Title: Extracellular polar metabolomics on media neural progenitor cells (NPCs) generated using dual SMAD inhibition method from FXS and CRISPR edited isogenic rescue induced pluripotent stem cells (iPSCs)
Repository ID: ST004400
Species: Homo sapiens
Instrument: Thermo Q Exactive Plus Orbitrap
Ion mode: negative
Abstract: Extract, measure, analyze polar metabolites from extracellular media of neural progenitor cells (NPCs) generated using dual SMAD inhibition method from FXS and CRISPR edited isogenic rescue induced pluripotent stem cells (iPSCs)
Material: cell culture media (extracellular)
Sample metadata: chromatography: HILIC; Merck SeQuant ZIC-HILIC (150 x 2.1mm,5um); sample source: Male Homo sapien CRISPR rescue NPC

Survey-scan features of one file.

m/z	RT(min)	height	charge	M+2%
475.147	8.20	2.7e5	-	-
211.072	8.20	2.0e5	-	-
315.101	8.20	1.7e5	1	-
313.100	8.20	1.3e5	-	-
138.055	8.20	1.2e5	-	-
494.168	8.20	1.1e5	-	-
95.009	8.20	8.8e4	-	-
223.051	8.20	7.5e4	-	-
649.215	8.20	7.3e4	1	-
351.111	8.20	7.1e4	-	-
292.059	8.20	2.5e5	1	4
458.126	8.20	1.1e5	-	-
84.044	8.22	6.4e5	-	-
121.028	8.22	5.4e5	-	-
272.078	8.22	4.8e5	-	-
333.111	8.22	4.3e5	1	-
126.018	8.22	3.6e5	-	-
99.055	8.22	3.4e5	-	-
291.131	8.22	3.4e5	-	-
144.029	8.22	3.4e5	-	-
627.221	8.22	2.9e5	-	-
79.956	8.22	2.1e5	-	-
168.014	8.22	2.1e5	-	-
201.019	8.22	2.1e5	-	-
228.099	8.22	1.8e5	-	-
286.060	8.22	1.7e5	-	-
166.050	8.22	1.5e5	-	-
254.115	8.22	8.2e4	-	-
103.002	8.22	8.1e4	-	-
353.089	8.22	7.6e4	-	-
94.973	8.22	6.4e4	-	-
230.067	8.22	3.0e5	-	-
607.228	8.22	1.4e5	1	-
313.101	8.22	1.1e5	-	-
432.129	8.22	6.5e4	-	-
145.004	8.24	6.2e5	-	-
145.082	8.24	2.6e5	-	-
173.056	8.24	2.5e5	-	-
126.055	8.24	1.9e5	-	-
145.040	8.24	1.5e5	-	-
205.159	8.24	1.5e5	-	-
72.044	8.24	1.5e5	-	-
271.094	8.24	1.5e5	1	-
96.044	8.24	1.3e5	-	-
181.050	8.24	1.1e5	-	-
314.103	8.24	8.4e4	-	-
329.078	8.25	7.5e4	-	-
253.083	8.27	2.3e5	-	-
128.029	8.27	1.7e5	-	-
185.041	8.27	1.5e5	-	-
171.077	8.27	1.3e5	-	-
163.049	8.27	1.2e5	-	-
130.035	8.27	6.9e4	-	-
293.099	8.27	5.9e4	-	-
84.044	8.29	4.8e5	-	-
108.044	8.29	2.8e5	-	-
128.047	8.29	2.5e5	-	-
145.074	8.29	2.2e5	-	-
321.024	8.29	1.4e5	-	-
529.158	8.29	1.3e5	-	-
662.103	8.29	1.1e5	1	-
100.984	8.29	1.1e5	-	-
236.104	8.29	1.2e5	-	-
540.054	8.29	9.4e4	-	-
311.110	8.34	3.1e5	1	-
109.028	8.34	1.7e5	-	-
140.071	8.34	1.7e5	-	-
378.994	8.34	1.5e5	-	-
180.066	8.34	1.2e5	-	-
258.062	8.34	1.1e5	-	-
209.093	8.34	8.8e4	-	-
398.005	8.34	5.9e4	-	-
445.154	8.34	1.3e5	-	-
613.206	8.34	7.3e4	1	-
404.105	8.36	3.5e5	1	4
94.992	8.36	2.0e5	-	-
132.042	8.36	1.3e5	-	-
93.044	8.36	9.9e4	-	-
152.034	8.36	8.1e4	-	-
111.044	8.36	8.0e4	-	-
118.903	8.36	6.8e4	-	-
264.100	8.36	6.4e4	-	-
135.019	8.36	6.4e4	-	-
238.072	8.38	2.2e5	-	-
149.045	8.38	2.2e5	-	-
94.976	8.38	1.8e5	-	-
579.208	8.38	1.8e5	1	-
320.027	8.38	1.7e5	1	-
168.066	8.38	1.5e5	-	-
135.029	8.38	1.3e5	-	-
103.998	8.38	1.2e5	-	-
470.152	8.38	1.1e5	-	-
130.929	8.38	1.0e5	-	-
195.077	8.38	9.7e4	-	-
94.985	8.38	8.7e4	-	-
187.108	8.38	8.4e4	-	-
158.035	8.38	6.1e4	-	-
299.097	8.41	4.8e5	1	-
305.012	8.41	3.5e5	-	-
397.004	8.41	2.9e5	-	-
